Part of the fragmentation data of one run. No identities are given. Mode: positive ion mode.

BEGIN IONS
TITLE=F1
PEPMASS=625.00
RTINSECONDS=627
98.962 28
201.047 35
279.093 34
297.240 30
309.204 43
385.291 22
395.184 43
401.268 23
425.214 38
429.318 100
430.321 23
447.272 25
455.241 38
473.345 87
487.266 59
517.371 51
531.351 22
561.397 35
END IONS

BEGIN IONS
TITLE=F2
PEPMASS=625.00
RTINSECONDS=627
98.962 31
201.047 36
279.094 38
297.240 28
309.205 37
395.184 47
401.270 32
425.215 83
429.319 100
430.322 24
447.273 25
455.240 55
473.344 96
474.349 24
487.267 80
517.370 55
531.350 26
561.398 43
END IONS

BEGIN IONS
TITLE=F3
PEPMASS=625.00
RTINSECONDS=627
98.961 18
201.047 22
279.094 28
297.239 18
309.205 18
365.194 23
395.184 34
401.268 21
425.215 100
426.218 20
429.318 61
455.241 45
473.345 65
487.267 53
517.371 40
531.351 18
561.397 31
605.422 17
END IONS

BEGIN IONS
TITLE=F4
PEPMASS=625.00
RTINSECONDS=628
98.962 14
201.047 17
279.094 16
297.240 10
365.194 23
395.184 24
401.269 13
425.215 100
426.219 20
429.318 37
455.241 34
473.345 45
474.348 10
487.267 30
517.371 30
531.350 11
561.398 22
605.424 15
END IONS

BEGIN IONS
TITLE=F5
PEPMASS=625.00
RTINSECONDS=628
95.086 8
98.962 11
201.047 14
279.094 13
365.194 23
395.184 18
401.271 7
425.215 100
426.219 21
429.318 25
455.241 32
456.244 7
473.345 33
474.348 8
487.268 16
517.371 24
561.397 15
605.422 11
END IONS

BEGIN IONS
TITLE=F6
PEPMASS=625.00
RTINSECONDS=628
95.085 6
98.962 11
201.047 12
279.094 12
341.267 7
365.193 23
395.184 17
425.215 100
426.218 20
429.319 18
455.241 32
456.244 8
473.345 26
487.267 8
491.299 8
517.371 22
561.398 15
605.424 11
END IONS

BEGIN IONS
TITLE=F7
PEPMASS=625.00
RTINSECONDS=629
98.962 10
100.076 6
201.047 12
279.094 13
341.267 14
365.194 23
395.184 16
425.215 100
426.218 20
429.318 17
455.241 42
456.245 11
473.345 25
491.298 13
517.371 24
561.396 17
575.379 7
605.423 11
END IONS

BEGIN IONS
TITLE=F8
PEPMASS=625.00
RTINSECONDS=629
95.086 8
98.962 14
133.087 9
201.047 16
279.094 16
341.267 27
365.194 22
395.184 18
425.215 100
426.219 19
429.318 20
455.241 59
456.245 15
473.345 29
491.298 27
517.371 29
561.397 22
605.423 17
END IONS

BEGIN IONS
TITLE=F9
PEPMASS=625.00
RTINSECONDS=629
98.962 23
201.046 23
279.094 25
341.267 66
365.193 21
376.319 18
395.184 27
425.215 99
426.217 19
429.319 26
455.240 100
456.244 25
473.344 39
491.298 58
492.303 14
517.371 42
561.397 36
605.423 29
END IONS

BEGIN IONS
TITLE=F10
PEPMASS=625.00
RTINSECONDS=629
98.962 24
201.047 29
279.094 26
341.267 79
342.271 13
376.319 24
395.185 25
425.216 58
429.318 26
455.240 100
456.244 23
473.344 34
487.267 15
491.298 67
492.302 17
517.371 37
561.397 35
605.424 27
END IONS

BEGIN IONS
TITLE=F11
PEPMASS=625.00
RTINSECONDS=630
98.962 26
201.047 30
279.094 33
341.267 91
342.269 15
376.318 35
395.185 21
425.215 27
429.319 27
455.241 100
456.244 25
473.345 34
487.267 21
491.298 73
492.301 19
517.371 36
561.396 35
605.423 31
END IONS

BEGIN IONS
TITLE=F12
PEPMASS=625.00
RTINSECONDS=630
98.962 32
133.087 17
201.047 38
279.094 35
341.266 100
342.271 19
376.319 56
385.292 18
395.183 20
429.319 30
455.241 95
456.242 24
473.343 31
487.267 26
491.298 71
517.370 37
561.396 40
605.422 34
END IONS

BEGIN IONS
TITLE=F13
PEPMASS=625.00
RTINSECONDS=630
98.962 38
201.047 44
279.095 47
341.266 100
355.283 21
376.319 92
377.321 19
385.293 34
429.319 41
455.240 98
456.244 24
473.345 36
487.266 25
491.299 65
517.370 39
535.326 21
561.397 41
605.423 40
END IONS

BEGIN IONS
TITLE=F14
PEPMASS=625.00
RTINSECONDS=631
98.962 33
100.076 17
201.047 37
279.094 39
341.267 60
355.282 20
376.319 100
377.322 23
385.292 47
429.317 32
455.240 63
473.345 31
491.298 32
511.399 28
517.370 26
535.324 30
561.397 30
605.425 28
END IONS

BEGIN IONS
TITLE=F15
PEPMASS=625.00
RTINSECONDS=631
98.961 26
201.046 27
279.094 29
341.266 32
355.281 18
376.319 100
377.321 21
385.293 54
429.319 30
455.241 39
473.344 22
491.298 16
511.400 38
517.371 18
531.259 17
535.325 40
561.397 17
605.424 20
END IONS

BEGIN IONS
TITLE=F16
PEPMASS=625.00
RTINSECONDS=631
98.962 23
201.047 23
279.094 26
341.267 18
355.283 17
376.319 100
377.323 21
385.293 68
429.318 28
455.240 25
473.345 16
511.399 38
517.370 13
531.259 18
535.325 46
536.329 13
561.397 14
605.422 14
END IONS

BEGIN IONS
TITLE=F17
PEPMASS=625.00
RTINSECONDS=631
98.962 22
201.047 23
279.094 23
288.176 13
341.268 13
355.283 21
376.319 100
377.322 22
385.293 89
386.297 18
429.318 32
455.241 24
473.345 15
511.399 40
517.371 13
531.259 24
535.325 55
536.327 15
END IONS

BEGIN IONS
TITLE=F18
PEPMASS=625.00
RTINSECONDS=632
98.962 19
201.047 23
279.093 22
288.174 10
355.282 22
376.318 79
377.322 18
385.179 13
385.292 100
386.295 18
429.318 39
455.241 20
473.344 15
511.399 33
531.258 26
535.324 50
536.327 12
579.350 13
END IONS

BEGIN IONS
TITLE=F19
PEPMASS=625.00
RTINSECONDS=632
98.961 21
201.047 24
279.095 23
355.282 26
376.319 67
377.322 16
385.179 15
385.292 100
386.296 20
429.319 56
455.241 23
473.345 15
511.400 27
517.370 12
531.258 34
535.325 46
536.328 12
579.351 25
END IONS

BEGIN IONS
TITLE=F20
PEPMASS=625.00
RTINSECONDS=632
98.962 23
100.076 12
201.047 26
279.094 25
297.241 14
355.282 29
376.319 51
385.180 16
385.293 100
386.296 19
429.319 81
430.321 18
455.241 24
473.345 16
511.400 20
531.258 42
535.326 36
579.351 38
END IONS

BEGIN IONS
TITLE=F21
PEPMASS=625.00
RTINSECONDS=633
98.962 19
201.047 21
279.094 22
297.241 13
355.282 26
376.319 29
385.179 16
385.292 73
386.296 15
429.319 100
430.322 23
455.242 21
473.345 17
511.399 10
531.258 46
535.324 21
579.350 42
580.353 12
END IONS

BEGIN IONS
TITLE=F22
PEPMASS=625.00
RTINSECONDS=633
98.962 15
201.047 17
279.094 21
297.241 12
355.282 20
376.319 13
385.179 14
385.293 39
429.319 100
430.323 22
455.240 16
473.345 18
531.258 38
535.324 9
547.233 10
579.350 38
580.354 11
623.378 9
END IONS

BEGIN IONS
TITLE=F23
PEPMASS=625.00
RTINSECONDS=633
98.962 15
201.047 16
279.094 17
297.240 11
355.282 18
376.318 9
385.179 13
385.293 22
429.319 100
430.322 23
455.241 12
473.344 23
531.258 39
532.262 9
547.231 8
579.350 32
580.353 10
623.378 13
END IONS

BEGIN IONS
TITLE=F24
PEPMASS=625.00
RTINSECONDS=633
98.962 15
201.047 17
279.094 17
297.240 10
355.283 16
376.320 8
385.179 12
385.292 13
429.319 100
430.322 21
455.242 11
473.345 33
517.372 10
531.258 38
532.264 9
547.231 9
579.351 26
623.377 20
END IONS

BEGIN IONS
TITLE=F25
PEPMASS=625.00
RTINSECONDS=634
98.962 15
201.047 17
279.094 19
297.240 10
355.283 18
385.179 14
385.292 10
399.309 11
429.319 100
430.322 20
455.241 13
473.345 50
474.349 11
517.372 13
531.258 47
532.261 10
579.352 18
623.377 26
END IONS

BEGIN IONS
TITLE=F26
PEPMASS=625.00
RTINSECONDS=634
98.962 20
201.047 23
279.095 25
297.241 12
355.283 21
376.319 13
385.179 17
399.308 12
429.319 100
430.324 23
455.242 18
473.345 77
474.349 19
517.371 25
531.259 56
547.233 12
579.350 14
623.377 31
END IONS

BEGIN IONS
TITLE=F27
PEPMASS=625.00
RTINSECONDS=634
98.962 21
201.047 24
279.094 26
355.283 24
376.319 14
385.178 22
399.308 16
429.319 95
430.322 19
455.241 22
473.345 100
474.349 25
517.371 46
531.258 67
532.262 13
547.231 15
561.398 17
623.377 37
END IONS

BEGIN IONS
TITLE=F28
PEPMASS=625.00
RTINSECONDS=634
69.994 32
84.960 29
89.061 16
98.962 46
100.076 21
201.048 23
279.095 26
355.284 26
385.180 24
399.310 19
429.319 74
455.242 22
473.346 100
474.351 24
517.372 61
531.261 61
561.400 26
623.379 25
END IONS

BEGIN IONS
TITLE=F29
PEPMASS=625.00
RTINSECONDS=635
98.962 26
201.047 28
279.093 28
355.283 30
385.178 26
399.308 17
429.319 64
455.241 26
473.345 100
474.349 24
517.371 84
518.376 23
531.259 71
532.263 14
547.232 15
561.397 45
605.424 23
623.378 20
END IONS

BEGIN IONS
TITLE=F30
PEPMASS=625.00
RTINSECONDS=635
98.962 26
133.087 15
201.047 31
279.094 31
355.283 31
385.179 30
399.309 20
429.318 54
455.241 25
473.345 75
474.349 19
517.372 100
518.375 23
531.258 70
547.231 15
561.397 67
562.400 19
605.423 38
END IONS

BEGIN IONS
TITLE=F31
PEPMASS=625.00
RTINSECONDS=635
98.962 29
133.087 19
201.047 34
279.094 35
292.265 14
355.282 35
385.178 30
399.308 21
429.318 49
455.242 26
473.345 59
517.372 100
518.375 24
531.258 60
561.398 90
562.401 24
605.424 53
606.426 17
END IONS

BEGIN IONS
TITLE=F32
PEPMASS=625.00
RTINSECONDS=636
98.962 30
133.087 22
201.047 32
279.093 34
355.282 36
385.178 31
399.309 19
429.318 44
443.334 15
455.241 23
473.344 37
517.371 85
518.375 23
531.259 51
561.398 100
562.400 27
605.423 79
606.428 24
END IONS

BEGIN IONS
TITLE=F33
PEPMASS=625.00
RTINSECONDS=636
98.962 32
100.076 17
133.087 23
201.046 33
279.093 35
355.282 35
385.179 36
399.308 20
429.318 38
455.241 20
473.345 26
517.371 63
518.374 15
531.259 42
561.398 100
562.401 24
605.423 93
606.426 27
END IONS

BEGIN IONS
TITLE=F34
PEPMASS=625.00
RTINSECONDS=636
98.962 35
100.076 18
100.957 15
133.086 21
201.047 40
279.094 38
355.282 34
385.179 36
399.308 21
429.318 34
455.240 21
473.345 21
517.371 45
531.258 35
561.397 86
562.400 23
605.423 100
606.427 32
END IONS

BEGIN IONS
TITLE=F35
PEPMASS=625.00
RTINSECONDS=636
98.962 33
100.076 21
133.087 28
201.047 41
279.094 45
355.282 37
385.179 42
399.309 25
429.319 38
443.335 20
455.242 26
473.346 19
517.371 34
531.261 32
561.398 72
562.402 18
605.424 100
606.427 29
END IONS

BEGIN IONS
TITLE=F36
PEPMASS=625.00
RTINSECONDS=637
84.960 22
98.962 51
100.076 26
133.087 38
201.046 62
279.094 61
292.264 24
355.282 48
385.178 50
399.309 32
429.318 38
443.334 23
455.241 33
517.370 32
531.257 28
561.398 56
605.424 100
606.427 27
END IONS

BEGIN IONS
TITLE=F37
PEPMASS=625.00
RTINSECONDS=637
84.960 35
98.962 88
100.076 44
100.958 42
133.087 42
201.047 87
279.094 91
292.264 36
355.283 80
385.179 90
399.308 52
429.317 53
443.333 39
455.241 51
467.373 45
473.345 34
561.398 61
605.422 100
END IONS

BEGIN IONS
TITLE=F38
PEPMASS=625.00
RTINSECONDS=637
84.960 33
98.962 81
100.076 38
133.087 37
201.047 100
279.093 99
292.265 40
301.076 36
355.282 76
385.178 75
399.308 48
429.318 48
443.334 37
455.242 44
467.373 50
473.344 33
561.396 38
605.424 56
END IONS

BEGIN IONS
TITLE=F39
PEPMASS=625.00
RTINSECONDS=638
84.960 39
98.962 88
100.077 50
201.047 100
279.094 100
292.266 43
305.247 38
311.296 38
355.282 94
385.179 81
399.309 48
429.320 50
433.292 41
443.334 40
455.243 37
467.373 63
473.345 37
605.422 39
END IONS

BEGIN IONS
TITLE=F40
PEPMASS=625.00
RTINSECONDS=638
84.960 30
98.962 81
100.076 41
124.087 32
201.047 92
279.095 100
292.265 37
301.077 31
305.247 31
311.295 48
355.282 73
385.179 66
399.308 42
429.320 36
433.294 70
443.336 36
467.374 47
473.344 31
END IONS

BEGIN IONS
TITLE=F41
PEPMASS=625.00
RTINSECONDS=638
84.959 33
98.962 90
100.076 50
100.957 34
124.086 33
201.047 95
279.094 90
292.263 36
304.264 32
311.294 67
355.282 80
385.180 72
399.307 47
429.318 43
433.292 100
443.334 40
467.373 44
473.346 34
END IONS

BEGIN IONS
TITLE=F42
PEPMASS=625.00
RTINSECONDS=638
84.960 26
98.962 72
100.076 35
100.957 28
201.047 71
279.094 76
292.264 33
301.075 26
311.294 46
355.282 56
385.180 54
399.308 33
429.319 29
433.293 100
434.299 28
443.335 28
467.374 27
473.344 28
END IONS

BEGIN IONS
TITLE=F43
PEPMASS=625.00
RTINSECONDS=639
98.962 65
100.076 34
100.958 25
201.046 73
279.094 81
292.264 30
305.247 32
311.256 26
311.294 42
355.283 52
385.178 48
399.309 31
429.318 33
433.293 100
466.220 24
467.373 24
473.344 25
477.319 26
END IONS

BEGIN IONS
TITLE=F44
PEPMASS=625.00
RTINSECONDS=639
84.960 32
98.962 76
100.076 42
201.046 86
279.094 84
292.264 30
301.076 30
305.247 38
311.254 39
311.295 33
355.281 63
385.179 57
399.307 40
429.317 34
433.291 100
443.335 31
466.219 38
477.318 54
END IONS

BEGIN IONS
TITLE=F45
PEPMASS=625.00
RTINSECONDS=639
84.960 36
98.962 74
100.076 40
100.957 32
201.047 87
279.094 93
292.265 36
301.076 32
305.246 46
311.255 50
355.283 68
385.179 58
399.307 43
429.319 31
433.293 90
466.222 54
473.344 33
477.319 100
END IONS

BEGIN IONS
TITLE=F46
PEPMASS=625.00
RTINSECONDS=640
84.960 22
98.962 52
100.076 27
124.087 21
201.046 61
279.094 59
292.264 22
301.076 21
305.247 28
311.255 36
355.283 44
385.179 35
399.309 27
429.317 21
433.293 40
466.222 49
477.319 100
478.322 25
END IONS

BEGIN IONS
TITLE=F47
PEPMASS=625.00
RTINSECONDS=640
98.962 37
100.077 22
201.047 46
279.094 49
301.077 19
305.246 25
311.255 28
355.283 32
385.179 29
399.308 18
429.318 17
433.294 17
466.222 44
473.344 17
477.319 100
478.323 27
521.344 24
575.284 21
END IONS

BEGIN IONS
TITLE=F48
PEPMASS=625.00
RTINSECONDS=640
98.962 31
100.076 17
201.046 37
279.093 37
292.265 15
301.076 15
305.246 18
311.256 23
355.283 30
385.178 22
399.308 14
404.248 17
466.221 41
473.345 16
477.319 100
478.322 24
521.344 41
575.285 25
END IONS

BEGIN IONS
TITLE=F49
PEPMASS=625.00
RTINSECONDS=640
98.962 34
100.076 19
201.047 39
279.094 42
305.246 17
311.255 23
355.283 34
385.178 23
404.246 18
413.288 16
466.221 54
473.343 19
477.319 100
478.322 25
521.344 75
522.348 20
565.372 26
575.284 35
END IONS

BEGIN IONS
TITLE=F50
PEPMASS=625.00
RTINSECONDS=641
98.962 30
201.047 32
279.094 36
305.245 16
311.255 18
355.283 41
385.179 19
404.246 18
413.286 17
466.221 50
473.343 18
477.318 73
478.324 18
521.345 100
522.348 27
565.371 44
575.284 39
609.396 19
END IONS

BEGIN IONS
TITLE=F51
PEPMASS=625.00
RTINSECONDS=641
98.962 24
201.048 29
279.094 31
311.255 15
355.282 35
385.179 15
404.246 15
413.288 17
441.266 20
466.221 45
473.346 14
477.319 42
521.345 100
522.349 27
565.371 51
566.376 17
575.284 40
609.396 26
END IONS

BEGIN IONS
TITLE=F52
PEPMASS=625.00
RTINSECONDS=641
98.962 21
201.047 26
279.094 28
311.254 13
355.282 42
385.179 14
404.246 16
413.286 14
441.265 26
466.221 38
473.344 15
477.319 23
521.345 100
522.349 28
565.371 69
566.374 21
575.284 45
609.396 40
END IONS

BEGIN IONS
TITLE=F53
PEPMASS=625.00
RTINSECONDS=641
98.961 22
201.047 23
279.094 24
355.281 47
385.179 15
404.247 21
413.288 20
441.265 34
466.221 45
473.343 20
477.318 15
521.345 100
522.348 29
565.371 89
566.374 26
575.283 55
609.397 55
610.401 18
END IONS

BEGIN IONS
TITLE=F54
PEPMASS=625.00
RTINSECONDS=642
98.962 23
201.047 24
279.094 27
355.282 50
385.179 17
404.247 18
413.287 20
441.265 36
466.221 45
473.344 19
521.345 83
522.348 23
565.371 100
566.374 29
575.284 69
576.289 19
609.397 71
610.402 24
END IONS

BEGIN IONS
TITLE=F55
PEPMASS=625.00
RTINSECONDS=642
98.962 29
201.047 30
279.094 33
355.283 71
385.179 21
404.247 24
413.288 21
441.266 39
466.221 56
473.343 25
521.346 71
522.351 22
565.371 100
566.376 30
575.285 97
576.287 24
609.397 90
610.401 30
END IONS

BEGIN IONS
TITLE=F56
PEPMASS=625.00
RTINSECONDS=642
98.962 25
201.047 30
279.094 33
355.282 67
385.179 20
399.308 20
404.246 20
413.287 17
441.264 26
466.222 52
473.344 27
521.345 41
565.371 73
566.374 19
575.284 100
576.288 26
609.398 77
610.401 23
END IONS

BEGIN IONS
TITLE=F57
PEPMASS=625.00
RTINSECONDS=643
98.962 26
201.047 28
279.094 31
305.248 14
355.283 65
374.304 22
385.180 20
399.308 21
404.246 16
441.266 17
466.221 43
473.344 30
521.345 21
565.371 46
575.284 100
576.287 26
609.397 61
610.402 17
END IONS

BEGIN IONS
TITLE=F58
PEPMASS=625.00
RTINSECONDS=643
98.962 25
100.076 12
201.047 27
279.094 29
311.255 11
355.282 54
374.303 26
385.178 16
399.309 24
404.246 13
413.287 12
466.221 35
473.344 24
565.372 23
575.284 100
576.287 24
591.259 14
609.397 32
END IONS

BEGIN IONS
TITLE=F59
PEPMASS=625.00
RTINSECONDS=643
98.962 25
100.076 11
201.047 27
279.094 29
305.246 12
355.283 53
374.304 33
385.178 16
399.308 27
404.246 11
457.315 16
466.221 28
473.344 25
565.372 11
575.284 100
576.287 23
591.258 12
609.398 18
END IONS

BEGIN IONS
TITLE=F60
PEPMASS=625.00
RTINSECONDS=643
98.962 22
100.076 14
124.088 10
201.047 26
279.095 26
305.247 12
355.282 51
374.304 32
385.179 17
399.309 31
413.289 11
443.335 10
457.314 16
466.221 23
473.345 27
575.284 100
576.288 26
591.259 14
END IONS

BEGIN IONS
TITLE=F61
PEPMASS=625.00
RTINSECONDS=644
98.962 22
100.076 13
201.047 25
279.094 26
305.247 10
355.283 50
356.287 11
374.304 29
385.179 16
399.308 31
413.288 11
457.314 16
466.222 17
467.308 13
473.345 25
575.284 100
576.286 22
591.258 12
END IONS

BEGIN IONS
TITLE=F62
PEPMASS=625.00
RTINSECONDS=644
98.962 22
100.076 11
201.047 23
279.094 22
355.282 47
356.285 10
374.303 26
385.178 16
399.308 33
413.287 13
443.334 13
457.312 14
466.221 12
467.308 12
473.345 25
575.284 100
576.287 26
591.258 12
END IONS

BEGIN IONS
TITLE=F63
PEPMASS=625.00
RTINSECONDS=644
98.962 22
100.076 13
201.047 27
279.094 26
305.249 10
355.282 46
374.303 32
385.180 17
399.308 33
413.288 13
441.265 11
443.334 15
457.311 12
467.307 16
473.344 26
575.284 100
576.287 24
591.259 14
END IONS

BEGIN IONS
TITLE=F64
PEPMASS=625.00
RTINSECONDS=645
98.962 25
100.076 15
201.047 28
279.094 29
355.282 47
374.303 51
375.307 13
385.180 19
399.308 36
413.288 15
443.335 20
457.315 13
467.308 19
473.345 26
501.339 11
575.284 100
576.287 23
591.258 12
END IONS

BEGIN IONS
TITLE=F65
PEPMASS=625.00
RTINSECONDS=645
98.962 25
100.076 13
201.046 27
279.094 31
305.247 12
355.282 44
374.303 76
375.307 17
385.179 19
399.309 37
413.288 19
443.333 20
467.308 18
473.345 27
501.341 14
575.284 100
576.287 25
591.258 12
END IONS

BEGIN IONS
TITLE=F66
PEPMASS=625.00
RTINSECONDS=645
98.962 31
100.076 15
201.047 34
279.094 33
355.282 34
374.303 100
375.306 22
385.178 18
399.309 37
413.287 19
443.335 23
457.314 11
467.307 26
473.344 27
501.338 15
575.283 90
576.287 21
591.256 12
END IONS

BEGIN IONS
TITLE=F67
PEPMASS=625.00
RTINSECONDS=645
98.962 27
100.076 14
201.047 29
279.094 30
355.283 26
374.303 100
375.306 22
385.178 17
399.308 32
413.287 15
443.334 21
467.306 20
467.811 11
473.344 20
487.360 12
501.338 12
575.284 69
576.288 18
END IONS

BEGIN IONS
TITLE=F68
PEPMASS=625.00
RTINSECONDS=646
98.962 24
100.077 12
201.047 25
279.094 27
355.283 19
374.303 100
375.307 22
385.178 17
399.308 31
413.288 11
443.333 17
457.313 11
467.308 23
473.345 19
487.361 12
501.338 12
575.284 56
576.287 14
END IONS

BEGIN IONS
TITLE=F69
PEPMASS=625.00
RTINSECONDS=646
98.962 23
100.076 11
201.047 28
279.094 26
301.077 9
355.281 17
374.303 100
375.307 21
385.178 16
399.308 29
413.287 9
443.335 17
457.315 14
467.309 26
467.810 11
473.343 15
487.360 11
575.284 45
END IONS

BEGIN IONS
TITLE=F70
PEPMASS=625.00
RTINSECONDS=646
98.961 24
100.076 14
201.047 26
279.094 28
301.076 10
305.247 9
355.281 15
374.303 100
375.306 21
385.178 17
399.308 26
443.335 18
457.314 14
467.307 25
467.810 12
473.343 15
487.361 13
575.284 38
END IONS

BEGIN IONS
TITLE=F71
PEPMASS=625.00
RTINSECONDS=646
98.962 26
100.076 15
201.048 28
279.094 30
305.247 10
355.282 13
374.303 100
375.306 22
385.179 20
399.308 24
443.334 17
457.315 16
467.308 32
467.811 14
473.343 16
487.361 12
501.340 9
575.285 32
END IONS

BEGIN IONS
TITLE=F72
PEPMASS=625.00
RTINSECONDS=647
98.961 28
100.076 15
124.965 12
201.047 33
279.094 34
301.076 12
355.282 16
374.303 100
375.306 21
385.179 23
399.308 23
443.335 22
457.315 19
467.309 37
467.810 19
473.341 18
487.360 13
575.284 29
END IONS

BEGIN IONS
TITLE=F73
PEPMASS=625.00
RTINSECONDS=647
98.962 36
100.076 21
201.047 35
279.094 40
301.076 14
305.247 15
355.282 24
374.304 100
375.306 23
385.178 28
399.308 22
443.334 25
457.315 20
467.308 47
467.811 23
473.339 20
487.359 15
575.284 23
END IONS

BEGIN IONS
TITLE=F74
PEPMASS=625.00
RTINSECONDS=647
98.962 48
100.076 25
201.047 57
279.094 60
301.077 22
355.282 28
374.303 100
375.307 22
385.178 46
399.308 26
443.335 27
457.313 27
467.308 68
467.809 28
487.361 22
501.339 21
575.284 21
619.313 20
END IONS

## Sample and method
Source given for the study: cover crops
Run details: method: UPLC T3 column, positive mode, Q-TOF DIA; setting: hydroponic; material: root exudate
Study: CoverCrop RootExudates LCMS/MS DIA
Tags: cover crops, root exudates
